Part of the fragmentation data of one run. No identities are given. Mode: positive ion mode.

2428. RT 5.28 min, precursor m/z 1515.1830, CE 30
mass/charge & RA \\
86.096 & 88 \\
125.000 & 50 \\
184.073 & 999 \\
731.605 & 65 \\
784.585 & 98 \\
967.650 & 20 \\
1515.177 & 40 \\

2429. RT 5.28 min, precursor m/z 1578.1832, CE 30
mass/charge & RA \\
86.097 & 88 \\
125.000 & 55 \\
184.073 & 999 \\
185.077 & 65 \\
304.222 & 33 \\
784.581 & 27 \\
785.589 & 26 \\
794.603 & 37 \\
795.607 & 61 \\

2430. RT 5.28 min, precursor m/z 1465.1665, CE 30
mass/charge & RA \\
86.096 & 95 \\
125.000 & 51 \\
184.073 & 999 \\
731.607 & 61 \\
734.569 & 76 \\
1465.170 & 37 \\

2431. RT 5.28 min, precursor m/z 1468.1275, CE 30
mass/charge & RA \\
86.096 & 114 \\
125.000 & 56 \\
184.073 & 999 \\
734.569 & 171 \\
1468.131 & 68 \\

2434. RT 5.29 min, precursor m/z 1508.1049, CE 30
mass/charge & RA \\
86.096 & 90 \\
125.000 & 47 \\
184.073 & 999 \\
784.584 & 243 \\

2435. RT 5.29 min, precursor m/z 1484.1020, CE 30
mass/charge & RA \\
86.096 & 78 \\
125.000 & 38 \\
184.073 & 999 \\
734.569 & 258 \\

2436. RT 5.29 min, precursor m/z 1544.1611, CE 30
mass/charge & RA \\
86.096 & 110 \\
125.000 & 62 \\
184.073 & 999 \\
185.077 & 64 \\
734.567 & 34 \\
735.573 & 29 \\
810.600 & 31 \\
811.605 & 38 \\

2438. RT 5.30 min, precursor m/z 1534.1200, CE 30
mass/charge & RA \\
86.096 & 78 \\
125.000 & 44 \\
184.073 & 999 \\
185.077 & 60 \\
784.584 & 116 \\
785.586 & 112 \\
810.599 & 44 \\
811.605 & 44 \\

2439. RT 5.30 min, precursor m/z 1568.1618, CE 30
mass/charge & RA \\
86.096 & 118 \\
125.000 & 66 \\
184.073 & 999 \\
185.077 & 62 \\
784.585 & 112 \\
785.589 & 110 \\

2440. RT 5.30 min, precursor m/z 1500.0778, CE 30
mass/charge & RA \\
79.054 & 205 \\
81.070 & 256 \\
91.054 & 218 \\
93.070 & 215 \\
95.086 & 232 \\
105.070 & 145 \\
107.086 & 141 \\
119.086 & 202 \\
121.101 & 124 \\
133.101 & 148 \\
184.073 & 158 \\
203.180 & 120 \\
361.274 & 999 \\
364.261 & 279 \\
387.289 & 799 \\
390.277 & 559 \\
609.524 & 271 \\
750.543 & 127 \\

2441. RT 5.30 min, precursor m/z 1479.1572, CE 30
mass/charge & RA \\
86.096 & 103 \\
125.000 & 43 \\
184.073 & 999 \\
185.077 & 71 \\
734.570 & 36 \\
735.572 & 35 \\
744.589 & 70 \\
745.592 & 72 \\
1479.153 & 70 \\

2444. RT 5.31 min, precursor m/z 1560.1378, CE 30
mass/charge & RA \\
86.097 & 79 \\
125.000 & 37 \\
184.073 & 999 \\
185.076 & 62 \\
304.226 & 21 \\
810.600 & 108 \\
811.603 & 109 \\

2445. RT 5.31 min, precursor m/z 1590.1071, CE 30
mass/charge & RA \\
79.054 & 138 \\
81.070 & 191 \\
91.054 & 180 \\
93.070 & 184 \\
95.086 & 217 \\
105.070 & 75 \\
107.086 & 126 \\
119.086 & 150 \\
133.102 & 143 \\
184.074 & 79 \\
304.227 & 124 \\
361.274 & 999 \\
364.263 & 230 \\
387.289 & 476 \\
390.276 & 590 \\
609.523 & 192 \\
655.564 & 312 \\
750.540 & 137 \\

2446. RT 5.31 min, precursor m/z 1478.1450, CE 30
mass/charge & RA \\
86.097 & 100 \\
125.000 & 47 \\
184.073 & 999 \\
361.273 & 21 \\
362.279 & 23 \\
734.566 & 68 \\
744.589 & 100 \\
1478.149 & 45 \\

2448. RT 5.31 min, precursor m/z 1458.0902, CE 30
mass/charge & RA \\
86.097 & 91 \\
125.000 & 43 \\
184.073 & 999 \\
734.569 & 175 \\

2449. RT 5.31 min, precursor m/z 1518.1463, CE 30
mass/charge & RA \\
86.096 & 101 \\
125.000 & 56 \\
184.073 & 999 \\
627.535 & 23 \\
734.570 & 105 \\
784.585 & 113 \\
1518.144 & 68 \\

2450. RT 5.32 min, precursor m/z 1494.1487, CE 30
mass/charge & RA \\
86.096 & 108 \\
125.000 & 58 \\
184.073 & 999 \\
185.077 & 63 \\
734.569 & 51 \\
735.572 & 53 \\
760.585 & 61 \\
761.587 & 52 \\

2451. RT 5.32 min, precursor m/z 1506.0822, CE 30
mass/charge & RA \\
71.073 & 28 \\
71.085 & 26 \\
85.101 & 26 \\
86.096 & 316 \\
95.085 & 54 \\
125.000 & 67 \\
146.982 & 671 \\
184.073 & 999 \\
185.077 & 114 \\
239.236 & 23 \\
304.194 & 40 \\
551.504 & 200 \\
573.484 & 285 \\
697.479 & 270 \\
734.568 & 24 \\
756.552 & 923 \\
771.599 & 26 \\
772.609 & 23 \\

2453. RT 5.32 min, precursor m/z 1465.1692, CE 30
mass/charge & RA \\
86.096 & 88 \\
125.000 & 52 \\
184.073 & 999 \\
304.223 & 20 \\
731.606 & 46 \\
734.570 & 73 \\
917.632 & 22 \\
1465.163 & 42 \\

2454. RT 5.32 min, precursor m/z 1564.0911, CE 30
mass/charge & RA \\
81.070 & 209 \\
86.097 & 62 \\
91.055 & 144 \\
93.070 & 81 \\
95.086 & 183 \\
105.070 & 66 \\
107.086 & 62 \\
119.086 & 79 \\
121.101 & 82 \\
184.074 & 572 \\
185.077 & 64 \\
304.196 & 190 \\
361.274 & 999 \\
364.262 & 215 \\
387.290 & 169 \\
390.277 & 396 \\
629.550 & 60 \\
655.563 & 139 \\

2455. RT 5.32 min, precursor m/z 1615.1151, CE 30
mass/charge & RA \\
79.054 & 76 \\
81.070 & 106 \\
93.070 & 102 \\
95.086 & 100 \\
109.102 & 70 \\
119.086 & 77 \\
121.101 & 66 \\
131.086 & 75 \\
133.101 & 72 \\
221.680 & 62 \\
292.301 & 106 \\
304.228 & 178 \\
361.274 & 999 \\
364.263 & 73 \\
387.289 & 312 \\
390.277 & 597 \\
609.520 & 177 \\
712.035 & 99 \\

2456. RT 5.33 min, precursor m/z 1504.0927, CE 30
mass/charge & RA \\
86.096 & 117 \\
125.000 & 51 \\
184.073 & 999 \\
185.077 & 56 \\
361.274 & 30 \\
362.277 & 29 \\
734.570 & 47 \\
735.571 & 36 \\
770.606 & 43 \\

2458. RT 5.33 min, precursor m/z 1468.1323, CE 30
mass/charge & RA \\
86.096 & 97 \\
125.000 & 52 \\
184.073 & 999 \\
734.570 & 175 \\
1468.131 & 71 \\

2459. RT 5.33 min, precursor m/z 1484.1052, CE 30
mass/charge & RA \\
86.096 & 72 \\
125.000 & 39 \\
184.073 & 999 \\
734.569 & 224 \\

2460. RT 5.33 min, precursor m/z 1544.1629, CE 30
mass/charge & RA \\
86.096 & 107 \\
125.000 & 50 \\
184.073 & 999 \\
734.569 & 81 \\
810.600 & 90 \\
1544.161 & 55 \\

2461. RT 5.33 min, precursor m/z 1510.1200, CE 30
mass/charge & RA \\
86.096 & 73 \\
125.000 & 37 \\
184.073 & 999 \\
185.077 & 61 \\
760.584 & 108 \\
761.588 & 107 \\

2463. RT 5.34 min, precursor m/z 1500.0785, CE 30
mass/charge & RA \\
79.054 & 93 \\
81.070 & 131 \\
91.054 & 135 \\
93.070 & 96 \\
95.086 & 128 \\
105.070 & 83 \\
107.085 & 64 \\
109.101 & 66 \\
119.086 & 116 \\
121.101 & 76 \\
133.101 & 83 \\
203.179 & 87 \\
292.299 & 96 \\
361.273 & 999 \\
387.289 & 146 \\
390.276 & 550 \\
609.524 & 186 \\
750.543 & 115 \\

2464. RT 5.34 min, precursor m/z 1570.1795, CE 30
mass/charge & RA \\
86.096 & 101 \\
125.000 & 50 \\
184.073 & 999 \\
185.077 & 63 \\
760.584 & 47 \\
761.587 & 44 \\
810.601 & 46 \\
811.604 & 42 \\

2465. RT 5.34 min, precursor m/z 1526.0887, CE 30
mass/charge & RA \\
79.054 & 101 \\
81.070 & 178 \\
83.086 & 89 \\
86.096 & 108 \\
91.054 & 135 \\
93.070 & 149 \\
95.085 & 176 \\
105.070 & 96 \\
119.086 & 100 \\
184.073 & 948 \\
292.300 & 111 \\
304.226 & 106 \\
361.272 & 516 \\
387.289 & 999 \\
390.277 & 661 \\
635.539 & 133 \\
734.565 & 123 \\
776.556 & 100 \\

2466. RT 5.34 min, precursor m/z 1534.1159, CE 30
mass/charge & RA \\
86.097 & 158 \\
125.000 & 27 \\
146.981 & 246 \\
184.073 & 999 \\
304.207 & 67 \\
599.498 & 64 \\
600.500 & 59 \\
723.485 & 21 \\
724.492 & 30 \\
782.563 & 131 \\
783.574 & 152 \\
784.578 & 255 \\
810.607 & 22 \\

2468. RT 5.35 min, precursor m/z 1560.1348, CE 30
mass/charge & RA \\
86.096 & 88 \\
125.000 & 42 \\
184.073 & 999 \\
304.198 & 20 \\
810.601 & 264 \\

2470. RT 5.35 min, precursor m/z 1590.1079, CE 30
mass/charge & RA \\
79.054 & 109 \\
81.070 & 128 \\
91.054 & 124 \\
93.070 & 125 \\
95.086 & 112 \\
109.101 & 56 \\
119.085 & 130 \\
121.101 & 66 \\
133.101 & 65 \\
184.074 & 130 \\
292.300 & 102 \\
304.217 & 166 \\
361.274 & 999 \\
387.290 & 129 \\
390.276 & 500 \\
609.522 & 177 \\
655.565 & 280 \\
750.536 & 53 \\

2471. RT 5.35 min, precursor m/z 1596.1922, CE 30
mass/charge & RA \\
86.096 & 108 \\
125.000 & 52 \\
184.073 & 999 \\
198.089 & 21 \\
304.218 & 21 \\
760.586 & 113 \\
836.614 & 111 \\
1596.191 & 66 \\

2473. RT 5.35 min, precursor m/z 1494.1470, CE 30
mass/charge & RA \\
86.096 & 94 \\
125.000 & 44 \\
184.073 & 999 \\
734.569 & 77 \\
760.584 & 79 \\
1494.147 & 58 \\

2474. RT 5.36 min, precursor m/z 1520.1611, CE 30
mass/charge & RA \\
86.096 & 108 \\
125.000 & 61 \\
184.073 & 999 \\
760.585 & 163 \\
1520.161 & 52 \\

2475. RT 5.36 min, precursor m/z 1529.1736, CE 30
mass/charge & RA \\
86.096 & 112 \\
125.000 & 51 \\
184.073 & 999 \\
185.077 & 62 \\
760.583 & 57 \\
761.588 & 68 \\
768.587 & 35 \\
769.593 & 34 \\
1529.164 & 37 \\

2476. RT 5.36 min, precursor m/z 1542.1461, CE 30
mass/charge & RA \\
71.073 & 49 \\
81.070 & 37 \\
83.085 & 20 \\
86.096 & 341 \\
86.949 & 26 \\
95.085 & 35 \\
146.982 & 726 \\
184.073 & 369 \\
198.089 & 62 \\
304.195 & 34 \\
577.517 & 184 \\
599.501 & 493 \\
723.495 & 286 \\
782.567 & 999 \\
1542.154 & 150 \\

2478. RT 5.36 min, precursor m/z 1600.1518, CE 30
mass/charge & RA \\
86.097 & 80 \\
125.000 & 41 \\
184.073 & 999 \\
185.077 & 48 \\
304.198 & 41 \\
760.586 & 113 \\
761.588 & 109 \\

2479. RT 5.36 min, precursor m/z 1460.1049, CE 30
mass/charge & RA \\
86.096 & 66 \\
125.000 & 35 \\
184.073 & 999 \\
304.211 & 32 \\
760.585 & 236 \\

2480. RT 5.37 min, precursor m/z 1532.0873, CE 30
mass/charge & RA \\
86.097 & 377 \\
95.086 & 47 \\
125.000 & 78 \\
146.982 & 390 \\
184.073 & 999 \\
185.078 & 90 \\
198.089 & 82 \\
304.227 & 26 \\
478.329 & 67 \\
504.342 & 134 \\
577.516 & 124 \\
599.501 & 269 \\
723.493 & 228 \\
760.581 & 68 \\
761.588 & 27 \\
782.566 & 771 \\
783.560 & 44 \\
1151.854 & 46 \\

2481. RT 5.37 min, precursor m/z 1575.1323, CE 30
mass/charge & RA \\
86.097 & 87 \\
125.000 & 39 \\
184.073 & 999 \\
185.077 & 85 \\
304.223 & 64 \\
760.584 & 83 \\
761.585 & 70 \\

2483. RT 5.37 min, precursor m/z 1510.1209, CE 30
mass/charge & RA \\
86.096 & 75 \\
125.000 & 35 \\
184.073 & 999 \\
760.585 & 250 \\

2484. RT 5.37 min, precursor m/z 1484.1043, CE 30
mass/charge & RA \\
86.097 & 59 \\
125.000 & 34 \\
184.073 & 999 \\
734.571 & 70 \\
760.585 & 167 \\

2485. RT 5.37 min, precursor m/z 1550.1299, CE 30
mass/charge & RA \\
86.097 & 101 \\
125.000 & 35 \\
184.073 & 999 \\
304.212 & 44 \\
760.587 & 230 \\

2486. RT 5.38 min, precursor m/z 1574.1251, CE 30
mass/charge & RA \\
86.096 & 93 \\
125.000 & 55 \\
184.073 & 999 \\
185.077 & 66 \\
186.078 & 23 \\
304.222 & 59 \\
760.584 & 139 \\

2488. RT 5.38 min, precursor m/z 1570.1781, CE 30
mass/charge & RA \\
86.096 & 112 \\
125.000 & 56 \\
184.073 & 999 \\
185.077 & 59 \\
760.586 & 66 \\
761.588 & 59 \\
810.601 & 51 \\
811.604 & 63 \\

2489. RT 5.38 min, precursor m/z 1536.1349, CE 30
mass/charge & RA \\
86.097 & 95 \\
125.000 & 47 \\
184.073 & 999 \\
185.076 & 66 \\
304.210 & 25 \\
760.586 & 116 \\
761.588 & 103 \\

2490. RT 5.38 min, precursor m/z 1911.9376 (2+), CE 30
mass/charge & RA \\
86.096 & 147 \\
125.000 & 56 \\
146.982 & 100 \\
184.073 & 999 \\
185.077 & 61 \\
198.089 & 50 \\
577.520 & 38 \\
599.501 & 90 \\
600.507 & 27 \\
723.491 & 70 \\
760.585 & 158 \\
761.587 & 89 \\
782.568 & 141 \\
783.573 & 63 \\
1520.170 & 90 \\
1521.173 & 82 \\
1542.149 & 40 \\
1543.160 & 39 \\

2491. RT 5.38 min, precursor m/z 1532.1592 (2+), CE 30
mass/charge & RA \\
86.096 & 283 \\
125.000 & 51 \\
146.982 & 200 \\
184.073 & 999 \\
185.076 & 85 \\
198.089 & 95 \\
304.211 & 63 \\
478.328 & 87 \\
504.345 & 182 \\
505.347 & 51 \\
577.518 & 59 \\
599.499 & 112 \\
723.495 & 117 \\
760.586 & 99 \\
782.567 & 441 \\
783.564 & 75 \\
1532.147 & 183 \\
1543.132 & 49 \\

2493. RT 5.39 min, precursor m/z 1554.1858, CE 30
mass/charge & RA \\
86.097 & 115 \\
125.000 & 56 \\
184.073 & 999 \\
185.076 & 32 \\
760.585 & 90 \\
762.590 & 21 \\
794.606 & 93 \\
1554.180 & 46 \\

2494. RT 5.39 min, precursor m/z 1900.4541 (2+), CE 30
mass/charge & RA \\
86.096 & 96 \\
125.000 & 51 \\
184.073 & 999 \\
185.077 & 30 \\
304.196 & 21 \\
760.583 & 147 \\
761.592 & 31 \\
1520.162 & 150 \\
1521.168 & 77 \\

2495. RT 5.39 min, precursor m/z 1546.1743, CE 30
mass/charge & RA \\
86.096 & 96 \\
125.000 & 50 \\
184.073 & 999 \\
760.585 & 99 \\
786.600 & 100 \\
1546.178 & 78 \\

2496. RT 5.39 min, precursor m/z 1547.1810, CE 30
mass/charge & RA \\
86.096 & 147 \\
104.107 & 23 \\
125.000 & 62 \\
184.073 & 999 \\
185.077 & 70 \\
198.090 & 22 \\
760.585 & 51 \\
761.588 & 43 \\
786.601 & 46 \\
787.605 & 50 \\
1547.175 & 87 \\

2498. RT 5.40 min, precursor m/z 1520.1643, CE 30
mass/charge & RA \\
86.096 & 99 \\
125.000 & 50 \\
184.073 & 999 \\
760.585 & 311 \\
1520.162 & 100 \\

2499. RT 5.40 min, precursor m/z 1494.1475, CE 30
mass/charge & RA \\
86.096 & 96 \\
125.000 & 52 \\
184.073 & 999 \\
734.570 & 77 \\
760.584 & 79 \\
1494.147 & 60 \\

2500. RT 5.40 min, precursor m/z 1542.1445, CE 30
mass/charge & RA \\
71.073 & 44 \\
71.086 & 32 \\
81.070 & 37 \\
86.096 & 281 \\
86.948 & 34 \\
95.086 & 38 \\
146.982 & 673 \\
184.074 & 169 \\
198.089 & 48 \\
304.210 & 54 \\
577.518 & 161 \\
599.501 & 423 \\
605.549 & 42 \\
606.548 & 39 \\
723.494 & 268 \\
774.599 & 43 \\
782.567 & 999 \\
1542.138 & 139 \\

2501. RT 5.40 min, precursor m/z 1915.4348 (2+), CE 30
mass/charge & RA \\
86.097 & 90 \\
125.000 & 47 \\
184.073 & 999 \\
304.227 & 30 \\
760.584 & 135 \\
1520.161 & 162 \\
1521.182 & 68 \\

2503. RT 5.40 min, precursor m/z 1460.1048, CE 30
mass/charge & RA \\
86.096 & 60 \\
125.000 & 38 \\
184.073 & 999 \\
304.204 & 31 \\
760.585 & 239 \\

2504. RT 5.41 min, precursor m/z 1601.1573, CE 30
mass/charge & RA \\
86.097 & 90 \\
125.000 & 31 \\
184.073 & 999 \\
185.077 & 59 \\
304.210 & 126 \\
713.839 & 36 \\
760.583 & 131 \\
761.591 & 101 \\

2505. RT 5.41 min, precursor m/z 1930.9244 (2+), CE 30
mass/charge & RA \\
86.096 & 72 \\
125.000 & 38 \\
184.073 & 999 \\
185.077 & 39 \\
760.585 & 183 \\
761.588 & 75 \\
1520.166 & 38 \\
1521.169 & 44 \\

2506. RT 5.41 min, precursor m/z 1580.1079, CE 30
mass/charge & RA \\
71.086 & 38 \\
81.070 & 66 \\
83.085 & 51 \\
85.101 & 41 \\
95.086 & 78 \\
97.101 & 47 \\
109.101 & 43 \\
121.101 & 24 \\
135.117 & 32 \\
184.073 & 96 \\
265.252 & 23 \\
304.210 & 34 \\
339.289 & 22 \\
341.305 & 32 \\
352.285 & 29 \\
605.550 & 999 \\

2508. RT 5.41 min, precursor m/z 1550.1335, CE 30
mass/charge & RA \\
86.096 & 87 \\
125.000 & 50 \\
184.073 & 999 \\
760.585 & 184 \\

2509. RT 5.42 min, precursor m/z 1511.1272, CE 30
mass/charge & RA \\
86.096 & 69 \\
125.000 & 34 \\
184.073 & 999 \\
185.077 & 31 \\
760.585 & 167 \\
761.588 & 56 \\

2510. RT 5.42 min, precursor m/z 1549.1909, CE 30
mass/charge & RA \\
86.097 & 116 \\
125.000 & 64 \\
184.073 & 999 \\
185.077 & 183 \\
186.078 & 62 \\
761.588 & 42 \\
762.590 & 36 \\
787.604 & 40 \\
788.607 & 42 \\
1549.185 & 89 \\

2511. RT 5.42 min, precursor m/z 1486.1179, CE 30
mass/charge & RA \\
86.096 & 76 \\
125.000 & 45 \\
184.073 & 999 \\
760.586 & 242 \\
761.583 & 25 \\

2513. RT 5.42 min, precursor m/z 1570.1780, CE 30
mass/charge & RA \\
86.096 & 107 \\
125.000 & 60 \\
184.073 & 999 \\
760.585 & 87 \\
810.600 & 90 \\
1570.177 & 50 \\

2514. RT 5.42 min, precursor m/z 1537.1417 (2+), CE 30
mass/charge & RA \\
86.096 & 49 \\
184.073 & 999 \\
185.077 & 49 \\
304.197 & 40 \\
760.583 & 148 \\
761.586 & 112 \\
786.603 & 101 \\
787.600 & 35 \\

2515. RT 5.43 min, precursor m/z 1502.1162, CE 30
mass/charge & RA \\
86.097 & 78 \\
125.000 & 44 \\
184.073 & 999 \\
304.213 & 34 \\
361.273 & 20 \\
579.536 & 78 \\
760.584 & 245 \\

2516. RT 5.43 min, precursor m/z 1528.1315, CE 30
mass/charge & RA \\
86.097 & 82 \\
125.000 & 50 \\
184.073 & 999 \\
760.584 & 147 \\
768.586 & 25 \\

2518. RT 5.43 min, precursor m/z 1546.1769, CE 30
mass/charge & RA \\
86.096 & 95 \\
125.000 & 48 \\
184.073 & 999 \\
760.585 & 91 \\
786.600 & 88 \\
1546.176 & 57 \\

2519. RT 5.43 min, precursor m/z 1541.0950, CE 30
mass/charge & RA \\
71.086 & 33 \\
81.070 & 76 \\
83.086 & 64 \\
85.101 & 39 \\
95.085 & 79 \\
97.101 & 44 \\
109.101 & 41 \\
184.074 & 156 \\
265.253 & 33 \\
304.221 & 44 \\
352.285 & 30 \\
361.273 & 78 \\
362.281 & 24 \\
390.277 & 43 \\
605.550 & 999 \\

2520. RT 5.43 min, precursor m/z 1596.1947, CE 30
mass/charge & RA \\
86.096 & 123 \\
125.000 & 67 \\
184.073 & 999 \\
185.077 & 57 \\
786.601 & 46 \\
787.604 & 47 \\
810.601 & 44 \\
811.605 & 46 \\

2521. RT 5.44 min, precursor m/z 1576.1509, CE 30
mass/charge & RA \\
86.096 & 83 \\
125.000 & 40 \\
184.073 & 999 \\
185.077 & 74 \\
786.600 & 112 \\
787.604 & 113 \\

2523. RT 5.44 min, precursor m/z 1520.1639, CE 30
mass/charge & RA \\
86.096 & 99 \\
125.000 & 60 \\
184.073 & 999 \\
760.585 & 294 \\
1520.162 & 105 \\

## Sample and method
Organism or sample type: Homo sapiens
Acquired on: Thermo Q Exactive HF hybrid Orbitrap
Method: reversed phase C18, positive mode
Genotype: HADHA mutant
Time: 6 days
Mass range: highmz
Treatment: fatty acid supplementation
Material: iPSC-derived cardiomyocytes
Dataset: TFPa/HADHA is required for fatty acid beta-oxidation and cardiolipin re-modeling in human cardiomyocytes (part-I)
